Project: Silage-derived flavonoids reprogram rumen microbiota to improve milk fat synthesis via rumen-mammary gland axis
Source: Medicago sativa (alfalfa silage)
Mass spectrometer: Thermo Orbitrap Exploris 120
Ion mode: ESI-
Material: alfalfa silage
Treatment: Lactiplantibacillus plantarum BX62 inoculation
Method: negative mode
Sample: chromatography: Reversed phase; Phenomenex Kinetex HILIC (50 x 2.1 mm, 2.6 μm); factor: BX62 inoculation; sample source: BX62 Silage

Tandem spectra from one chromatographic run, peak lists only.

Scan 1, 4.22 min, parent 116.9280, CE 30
ProductMz intensity
73.0292 0.167
74.0245 0.007
99.0084 0.019
99.9254 0.036
116.9281 1.000

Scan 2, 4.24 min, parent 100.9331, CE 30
ProductMz intensity
57.0344 0.008
59.0136 0.011
73.0293 0.030
100.9332 1.000

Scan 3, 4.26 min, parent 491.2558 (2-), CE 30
ProductMz intensity
113.0239 0.132
123.0813 0.072
127.1127 0.046
141.0916 0.167
145.0498 0.038
157.0132 0.029
291.2317 0.159
403.3200 0.039
405.3335 0.041
418.2249 0.057
433.3301 0.826
434.3333 0.105
439.3191 0.080
441.1172 0.060
458.3336 0.034
470.2304 0.068
470.7349 0.048
471.2403 0.045
491.2540 1.000
675.4081 0.151
676.4099 0.052
795.4507 0.062
819.4446 0.064
837.4597 0.743
838.4628 0.321
839.4659 0.067
941.5040 0.071
942.5101 0.034

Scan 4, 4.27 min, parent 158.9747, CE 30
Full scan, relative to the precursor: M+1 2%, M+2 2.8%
ProductMz intensity
100.9332 1.000
101.9333 0.063
158.9748 0.036

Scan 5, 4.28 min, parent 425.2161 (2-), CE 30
ProductMz intensity
89.0241 0.532
96.9597 0.958
99.0083 0.095
99.0449 0.308
101.0240 0.303
113.0240 0.248
115.0033 0.122
130.0868 0.329
256.9962 0.289
271.1619 0.471
271.6633 0.410
313.2373 0.231
335.2179 0.121
404.2103 0.382
404.7136 0.150
439.3193 1.000
440.3227 0.428
483.3088 0.640
484.3128 0.399
543.3314 0.139
643.3833 0.104
706.3879 0.125
747.3936 0.171
748.3983 0.191
791.4174 0.486
792.4224 0.217
809.4294 0.456
810.4309 0.194

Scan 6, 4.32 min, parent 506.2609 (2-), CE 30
ProductMz intensity
113.0241 0.134
131.0347 0.034
143.0341 0.032
163.0605 0.026
205.0715 0.050
381.2090 0.036
439.3192 0.030
454.2360 0.110
454.7395 0.041
455.2439 0.081
455.7479 0.040
476.2320 0.045
485.2367 0.121
485.7381 0.080
486.2440 0.078
487.3420 0.074
497.2503 0.028
506.2566 1.000
569.3459 0.027
601.3722 0.076
645.3608 0.086
646.3613 0.029
765.4394 0.409
766.4421 0.172
767.4490 0.031
937.5110 0.074
938.5063 0.037
953.4718 0.034

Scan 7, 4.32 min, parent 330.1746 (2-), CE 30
ProductMz intensity
75.0085 0.132
85.0292 0.116
87.0083 0.021
95.0135 0.012
99.0084 0.011
113.0239 0.077
116.0110 0.056
125.0970 0.012
157.0135 0.023
185.1177 0.023
299.0176 0.023
300.0215 0.013
314.0420 0.045
315.0460 0.031
316.0228 0.012
321.1700 0.012
330.1746 1.000
441.3338 0.016
485.3252 0.335
486.3286 0.104
487.3304 0.014
513.3181 0.011
533.3088 0.023

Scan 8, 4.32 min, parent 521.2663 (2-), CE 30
ProductMz intensity
113.0240 0.084
115.0397 0.013
119.0344 0.015
139.0029 0.013
143.0343 0.017
157.0137 0.015
161.0447 0.017
163.0605 0.021
205.0706 0.027
359.1750 0.025
397.2213 0.031
397.7228 0.021
439.3156 0.021
470.2497 0.232
470.7509 0.100
512.2580 0.036
512.7628 0.018
521.2648 1.000
559.4022 0.021
633.4007 0.051
634.3991 0.019
673.4254 0.016
717.4240 0.021
777.4459 0.021
795.4494 0.250
796.4529 0.102
967.5236 0.063
968.5222 0.031

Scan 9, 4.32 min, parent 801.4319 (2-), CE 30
ProductMz intensity
485.3234 0.051
661.3554 1.000
662.3588 0.307
663.3613 0.037
941.5065 0.764
942.5091 0.334
943.5114 0.063

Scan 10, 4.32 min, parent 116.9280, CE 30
ProductMz intensity
73.0292 0.121
74.0247 0.005
99.0084 0.014
99.9254 0.036
116.9281 1.000

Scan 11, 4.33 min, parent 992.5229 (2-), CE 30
ProductMz intensity
205.0708 0.046
911.4977 0.034
933.4786 0.033
941.5064 1.000
942.5096 0.411
943.5118 0.067
1043.5378 0.820
1044.5404 0.398
1045.5425 0.071

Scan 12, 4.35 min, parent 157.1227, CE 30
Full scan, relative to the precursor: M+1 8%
ProductMz intensity
98.9387 0.014
157.1226 1.000

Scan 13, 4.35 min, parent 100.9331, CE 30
ProductMz intensity
57.0344 0.007
59.0136 0.010
73.0293 0.027
100.9332 1.000

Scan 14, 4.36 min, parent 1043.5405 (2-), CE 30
ProductMz intensity
157.0133 0.013
163.0604 0.016
205.0707 0.031
673.4296 0.012
717.4179 0.028
835.4802 0.017
941.5040 0.015
957.5001 0.012
967.5230 0.026
981.5352 0.029
998.5005 0.073
999.5102 0.348
1000.5144 0.100
1025.5280 0.018
1043.5370 1.000

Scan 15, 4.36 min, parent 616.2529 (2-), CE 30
ProductMz intensity
131.0344 0.267
139.0045 0.042
143.0348 0.065
157.0138 0.098
163.0606 0.221
205.0724 0.049
247.0828 0.097
250.1577 0.051
320.1620 0.170
425.1978 1.000
425.7001 0.404
426.2012 0.084
439.3190 0.742
440.3217 0.185
501.3213 0.088
502.3256 0.046
543.2438 0.045
564.2455 0.197
564.7512 0.112
587.3571 0.094
588.3595 0.072
597.3510 0.050
657.3604 0.340
658.3643 0.135
851.4014 0.455
852.4013 0.221
923.4132 0.049
1129.5177 0.052

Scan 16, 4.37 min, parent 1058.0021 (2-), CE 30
ProductMz intensity
157.0137 0.040
205.0707 0.044
439.3195 0.091
601.3701 0.039
645.3609 0.103
646.3638 0.035
763.4242 0.047
909.4805 0.170
910.4860 0.080
941.5068 1.000
942.5099 0.513
943.5128 0.130
971.4799 0.063
972.4830 0.031
1013.4904 0.930
1014.4937 0.505
1087.4891 0.042
1129.5023 0.332
1130.5054 0.198
1131.5083 0.064

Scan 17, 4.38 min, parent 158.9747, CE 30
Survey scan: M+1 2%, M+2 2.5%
ProductMz intensity
100.9332 1.000
101.9333 0.062
158.9748 0.032

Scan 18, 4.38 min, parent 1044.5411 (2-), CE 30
ProductMz intensity
157.0135 0.026
161.0448 0.013
163.0604 0.032
205.0709 0.063
247.0808 0.018
559.3988 0.017
673.4278 0.019
674.4326 0.011
717.4188 0.043
718.4224 0.032
835.4788 0.025
836.4816 0.024
941.5057 0.042
942.5096 0.016
958.5024 0.014
967.5221 0.032
968.5261 0.036
981.5367 0.036
982.5380 0.040
999.5110 0.273
1000.5145 0.350
1001.5164 0.070
1025.5250 0.021
1026.5325 0.024
1044.5397 1.000

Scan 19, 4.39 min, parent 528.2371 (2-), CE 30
ProductMz intensity
113.0238 0.118
153.0188 0.033
205.0713 0.040
247.0815 0.032
381.2093 0.035
389.0387 0.060
412.2079 0.065
439.3196 0.153
440.3239 0.036
449.2742 0.130
454.2382 0.100
454.7396 0.046
469.3315 0.035
476.2330 0.091
476.7350 0.040
485.2373 0.218
485.7395 0.097
486.2427 0.093
486.7465 0.040
487.3397 0.086
506.2423 1.000
506.7437 0.497
507.2472 0.151
601.3733 0.093
645.3609 0.155
646.3658 0.055

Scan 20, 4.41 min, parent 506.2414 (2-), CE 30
ProductMz intensity
113.0239 0.104
143.0343 0.033
163.0605 0.033
205.0709 0.065
381.2080 0.101
381.7106 0.035
412.2086 0.083
412.7112 0.039
439.3175 0.048
454.2365 0.256
454.7379 0.119
469.3300 0.074
470.2453 0.038
476.2314 0.102
476.7328 0.054
485.2372 0.403
485.7383 0.197
486.2416 0.090
487.3411 0.184
488.3460 0.054
506.2435 1.000
569.3440 0.062
601.3714 0.246
602.3764 0.073
645.3605 0.269
646.3637 0.080
765.4343 0.034
909.4838 0.042

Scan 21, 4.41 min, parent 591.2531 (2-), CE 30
ProductMz intensity
125.0239 0.099
143.0347 0.053
213.1848 0.040
249.0602 0.063
267.0714 0.076
285.0392 0.041
381.2107 0.034
412.2073 0.032
454.2347 0.067
469.3310 0.035
476.2351 0.072
476.7348 0.039
485.2369 0.148
485.7371 0.078
487.3419 0.059
506.2419 1.000
506.7435 0.521
507.2452 0.116
515.2426 0.079
601.3718 0.069
645.3608 0.152
646.3662 0.047
995.4798 0.033
1013.4871 0.093
1014.5029 0.039

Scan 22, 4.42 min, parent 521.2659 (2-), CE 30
ProductMz intensity
113.0239 0.062
115.0395 0.013
119.0346 0.012
143.0344 0.023
157.0137 0.012
163.0607 0.021
205.0715 0.032
397.2211 0.046
397.7218 0.015
470.2500 0.216
470.7511 0.111
478.2451 0.023
478.7495 0.026
490.2629 0.012
499.7554 0.022
512.2607 0.042
512.7616 0.013
521.2652 1.000
559.3945 0.017
633.3991 0.053
634.3984 0.019
717.4188 0.024
777.4428 0.023
795.4493 0.213
796.4545 0.091
797.4592 0.013
967.5237 0.053
968.5198 0.026

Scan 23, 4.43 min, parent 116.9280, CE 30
ProductMz intensity
73.0292 0.143
74.0245 0.007
99.0084 0.016
99.9253 0.040
116.9280 1.000

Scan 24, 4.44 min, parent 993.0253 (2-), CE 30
ProductMz intensity
163.0605 0.033
205.0709 0.055
717.4173 0.034
941.5066 1.000
942.5098 0.530
943.5116 0.146
1043.5378 0.810
1044.5409 0.446
1045.5435 0.131

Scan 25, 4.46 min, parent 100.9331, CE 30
ProductMz intensity
73.0293 0.012
100.9332 1.000

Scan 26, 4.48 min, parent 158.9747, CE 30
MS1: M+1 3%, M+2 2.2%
ProductMz intensity
100.9333 1.000
101.9334 0.057

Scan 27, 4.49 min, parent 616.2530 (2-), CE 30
ProductMz intensity
131.0344 0.325
143.0345 0.111
157.0137 0.124
163.0602 0.258
171.1021 0.123
185.1183 0.107
285.0400 0.182
291.1956 0.141
299.1647 0.163
305.1743 0.176
307.1908 0.134
309.2048 0.195
315.1577 0.109
320.1616 0.222
327.2156 0.237
425.1975 1.000
425.6989 0.453
439.3190 0.762
440.3229 0.233
501.3185 0.111
564.2460 0.368
564.7520 0.177
572.3351 0.142
599.3917 0.111
657.3643 0.341
658.3636 0.111
851.4058 0.646
852.4057 0.253

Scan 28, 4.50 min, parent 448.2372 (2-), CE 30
ProductMz intensity
99.0084 0.038
101.0240 0.132
113.0240 0.098
116.9279 0.016
117.0187 0.015
119.0347 0.020
137.0238 0.342
138.0269 0.020
153.0187 0.023
156.8942 0.034
157.0136 0.019
396.2138 0.043
396.7151 0.014
397.2211 0.232
397.7231 0.119
398.2249 0.026
448.2360 1.000
633.3980 0.278
634.4016 0.105
635.4000 0.014
717.4151 0.018
779.4170 0.069
780.4186 0.032
793.4333 0.042
794.4399 0.062
795.4461 0.030
821.4658 0.102
822.4686 0.047

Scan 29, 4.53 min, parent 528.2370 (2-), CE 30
ProductMz intensity
113.0240 1.000
131.0350 0.197
163.0606 0.151
175.0244 0.137
215.1284 0.105
311.2216 0.124
313.2368 0.283
359.1777 0.496
359.6789 0.287
439.3185 0.824
440.3246 0.216
447.2579 0.204
448.2630 0.120
454.2370 0.111
470.2514 0.293
470.7480 0.150
485.2348 0.205
486.2453 0.304
486.7468 0.177
505.2384 0.229
505.7366 0.207
506.2416 0.783
506.7441 0.288
507.2452 0.140
719.3640 0.258
720.3603 0.132
795.4479 0.269
796.4540 0.111

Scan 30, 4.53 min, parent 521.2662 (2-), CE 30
ProductMz intensity
113.0241 0.096
143.0343 0.026
163.0605 0.037
205.0710 0.035
397.2222 0.047
433.2572 0.068
470.2500 0.274
470.7516 0.128
478.2478 0.079
478.7485 0.094
499.2534 0.042
499.7520 0.062
512.2593 0.029
521.2651 1.000
633.3979 0.086
795.4503 0.353
796.4526 0.139
811.4496 0.034
812.4500 0.028
853.4516 0.029
854.4509 0.027
939.4893 0.026
957.4940 0.045
958.5081 0.051
967.5241 0.072
968.5295 0.036
981.4999 0.040
982.5088 0.040

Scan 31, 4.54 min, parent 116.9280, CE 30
ProductMz intensity
73.0292 0.123
99.0084 0.013
99.9254 0.033
116.9281 1.000

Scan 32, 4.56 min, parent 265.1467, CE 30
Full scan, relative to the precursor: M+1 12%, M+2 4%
ProductMz intensity
96.9597 0.339
265.1467 1.000

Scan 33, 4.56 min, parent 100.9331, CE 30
ProductMz intensity
73.0293 0.013
100.9332 1.000

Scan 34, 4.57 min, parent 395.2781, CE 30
ProductMz intensity
96.9597 1.000
256.9962 0.557
345.2416 0.037

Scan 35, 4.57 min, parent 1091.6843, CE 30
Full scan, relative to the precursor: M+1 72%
ProductMz intensity
795.4491 1.000
796.4526 0.265

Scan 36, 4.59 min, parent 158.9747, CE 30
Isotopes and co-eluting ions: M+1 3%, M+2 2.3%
ProductMz intensity
100.9332 1.000
101.9333 0.066
158.9749 0.031

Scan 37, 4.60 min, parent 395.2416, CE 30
ProductMz intensity
96.9597 1.000
256.9961 0.529

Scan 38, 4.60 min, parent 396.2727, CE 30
ProductMz intensity
96.9597 1.000
98.9556 0.086
256.9962 0.407
257.9991 0.110
258.9932 0.056
352.2478 0.047
396.2737 0.032

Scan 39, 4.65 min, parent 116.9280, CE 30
ProductMz intensity
73.0293 0.147
74.0247 0.005
99.0085 0.016
99.9254 0.038
116.9281 1.000

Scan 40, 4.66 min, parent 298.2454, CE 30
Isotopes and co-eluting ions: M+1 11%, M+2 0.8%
ProductMz intensity
141.1280 0.017
183.1382 0.015
279.2318 0.038
295.2271 0.025
298.2451 1.000

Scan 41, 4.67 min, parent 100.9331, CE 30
ProductMz intensity
73.0292 0.007
100.9332 1.000

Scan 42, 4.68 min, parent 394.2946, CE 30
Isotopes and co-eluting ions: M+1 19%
ProductMz intensity
96.9597 1.000
116.0711 0.041
256.9962 0.549
394.2946 0.053

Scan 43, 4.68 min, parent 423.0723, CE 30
ProductMz intensity
96.9595 0.031
130.0868 1.000
131.0905 0.062
165.1277 0.035
183.1384 0.148
211.1329 0.092
213.1483 0.072
255.2312 0.039
279.1952 0.031
345.2421 0.041
363.2533 0.039
404.2792 0.148
405.2821 0.054

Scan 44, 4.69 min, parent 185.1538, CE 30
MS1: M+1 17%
ProductMz intensity
141.0924 0.005
141.1282 0.009
185.1536 1.000

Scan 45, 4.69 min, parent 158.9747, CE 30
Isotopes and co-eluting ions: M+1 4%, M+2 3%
ProductMz intensity
100.9332 1.000
101.9333 0.060
158.9750 0.037

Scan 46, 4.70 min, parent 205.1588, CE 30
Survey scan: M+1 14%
ProductMz intensity
58.0296 0.006
91.0549 0.006
164.0711 0.021
205.1588 1.000

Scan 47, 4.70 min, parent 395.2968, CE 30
ProductMz intensity
96.9597 1.000
256.9962 0.493

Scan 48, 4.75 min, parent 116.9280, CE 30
ProductMz intensity
73.0292 0.148
99.0084 0.015
99.9254 0.037
116.9280 1.000

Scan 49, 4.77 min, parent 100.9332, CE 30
ProductMz intensity
73.0292 0.008
100.9332 1.000

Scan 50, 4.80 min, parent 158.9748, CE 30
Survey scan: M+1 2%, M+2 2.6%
ProductMz intensity
100.9332 1.000
101.9333 0.062
158.9749 0.034

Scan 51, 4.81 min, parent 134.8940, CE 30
ProductMz intensity
75.0085 0.012
99.9255 0.006
107.0498 0.012
115.0203 0.005
134.8941 1.000
